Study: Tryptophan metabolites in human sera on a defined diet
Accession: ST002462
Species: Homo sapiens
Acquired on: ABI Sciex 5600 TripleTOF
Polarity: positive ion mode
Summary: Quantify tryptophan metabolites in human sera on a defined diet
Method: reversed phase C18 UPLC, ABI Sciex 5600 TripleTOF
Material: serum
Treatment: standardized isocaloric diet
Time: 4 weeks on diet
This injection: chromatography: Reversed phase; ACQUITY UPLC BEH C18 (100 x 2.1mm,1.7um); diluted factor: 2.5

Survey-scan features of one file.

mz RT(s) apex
270.920 276 5.3e1
67.026 276 3.6e1
153.105 281 7.9e2
177.108 281 3.0e2
335.162 281 1.9e2
231.146 281 1.1e2
97.072 281 7.9e1
258.912 281 6.5e1
202.128 281 5.4e1
168.085 281 5.4e1
195.121 283 3.7e2
175.135 283 3.4e2
120.091 283 2.2e2
313.177 283 2.1e2
107.095 283 1.5e2
269.167 283 1.3e2
200.093 283 8.1e1
358.242 283 7.4e1
115.084 283 6.9e1
191.127 283 6.5e1
197.143 283 5.5e1
111.124 283 3.9e1
145.118 283 3.4e1
194.135 285 2.8e2
154.138 285 2.2e2
258.130 288 4.5e2
85.035 288 1.3e2
77.044 288 1.2e2
229.125 288 5.5e1
245.161 290 4.5e2
144.115 290 4.0e2
88.045 290 2.4e2
55.014 290 1.0e2
225.984 290 8.6e1
200.095 292 8.6e1
143.946 292 6.0e1
116.983 295 8.0e1
172.994 295 6.8e1
158.095 295 4.5e1
87.049 295 4.0e1
217.882 295 2.4e1
130.061 297 6.4e2
279.124 297 3.9e2
236.965 297 3.5e2
171.115 297 3.4e2
126.973 297 2.8e2
341.134 297 2.1e2
205.107 297 2.0e2
225.280 297 1.9e2
181.102 297 1.5e2
158.018 297 1.5e2
132.076 297 1.4e2
91.061 297 1.4e2
115.950 297 1.3e2
184.113 297 1.2e2
156.117 297 1.2e2
281.085 297 1.2e2
141.081 297 1.2e2
197.112 297 1.1e2
163.090 297 1.1e2
99.052 297 1.1e2
239.264 297 1.1e2
139.124 297 1.1e2
73.950 297 1.0e2
171.013 297 1.0e2
138.067 297 1.0e2
392.332 297 9.8e1
115.097 297 8.8e1
171.163 297 8.4e1
125.070 297 8.3e1
138.001 297 8.3e1
101.948 297 8.2e1
303.919 297 8.0e1
140.000 297 7.5e1
136.124 297 7.5e1
134.071 297 7.4e1
170.134 297 6.9e1
79.060 297 6.9e1
163.956 297 6.4e1
221.174 297 6.3e1
157.098 297 6.0e1
146.947 297 6.0e1
144.077 297 5.9e1
81.058 297 5.1e1
133.040 297 4.9e1
258.917 297 4.6e1
237.208 297 4.3e1
100.940 297 4.3e1
104.079 297 4.0e1
184.903 297 3.8e1
151.089 299 7.8e2
95.092 299 3.2e2
105.079 299 1.4e2
167.087 299 1.2e2
111.089 299 1.1e2
234.116 299 8.1e1
99.088 299 7.2e1
121.075 299 5.6e1
124.050 299 5.3e1
70.996 299 5.1e1
133.111 299 5.0e1
55.057 299 3.6e1
100.119 299 3.2e1
85.000 301 9.0e1
137.108 304 1.7e2
119.096 304 1.7e2
108.970 304 3.5e1
129.066 306 2.7e2
111.053 306 2.7e2
101.067 306 2.4e2
108.052 306 9.0e1
83.055 306 8.4e1
191.954 306 6.0e1
166.102 308 3.3e2
114.101 308 2.9e2
182.098 308 8.2e1
171.095 308 4.9e1
159.129 308 3.9e1
194.094 311 3.0e2
53.847 311 1.8e2
69.998 311 1.6e2
172.008 311 1.4e2
138.110 311 1.4e2
128.982 311 1.2e2
99.957 311 1.1e2
182.980 311 9.9e1
91.512 311 8.1e1
178.142 311 8.1e1
191.125 311 7.6e1
68.998 311 5.0e1
91.021 311 4.6e1
215.147 315 3.3e2
225.134 318 3.7e2
201.134 318 2.8e2
119.096 318 2.6e2
165.107 318 2.0e2
235.122 318 1.2e2
198.128 318 1.1e2
201.094 318 4.1e1
170.133 318 3.6e1
208.119 320 5.5e1
281.168 320 5.4e1
202.972 320 3.6e1
107.057 322 8.4e1
275.917 322 6.5e1
218.951 322 5.2e1
164.090 322 4.3e1
289.194 324 7.8e2
105.078 324 4.7e2
225.068 324 4.6e2
81.075 324 4.2e2
145.062 324 3.9e2
243.148 324 3.9e2
283.145 324 3.4e2
114.101 324 2.0e2
267.210 324 1.9e2
160.112 324 7.3e1
185.134 324 5.2e1
255.260 324 4.0e1
226.140 327 5.6e1
161.112 327 4.5e1
175.089 329 7.2e2
165.077 329 6.2e1
358.241 334 8.8e1
83.055 334 5.9e1
219.196 336 3.5e2
126.972 336 3.3e2
303.173 336 3.0e2
265.133 336 2.8e2
122.974 336 2.1e2
267.148 336 1.9e2
195.120 336 1.9e2
163.089 336 1.8e2
111.090 336 1.8e2
187.077 336 1.5e2
139.124 336 1.5e2
172.114 336 1.4e2
185.110 336 1.4e2
235.193 336 1.4e2
258.913 336 1.4e2
221.138 336 1.3e2
271.292 336 1.3e2
261.173 336 1.2e2
93.076 336 1.1e2
225.281 336 1.1e2
174.072 336 1.1e2
100.120 336 1.1e2
133.042 336 7.8e1
100.939 336 7.7e1
262.885 336 7.2e1
184.902 336 6.4e1
352.352 338 5.4e2
55.012 338 2.6e2
71.934 338 2.1e2
355.110 338 1.5e2
234.006 338 1.0e2
270.309 338 8.3e1
314.185 338 6.0e1
146.073 338 5.9e1
124.050 338 5.6e1
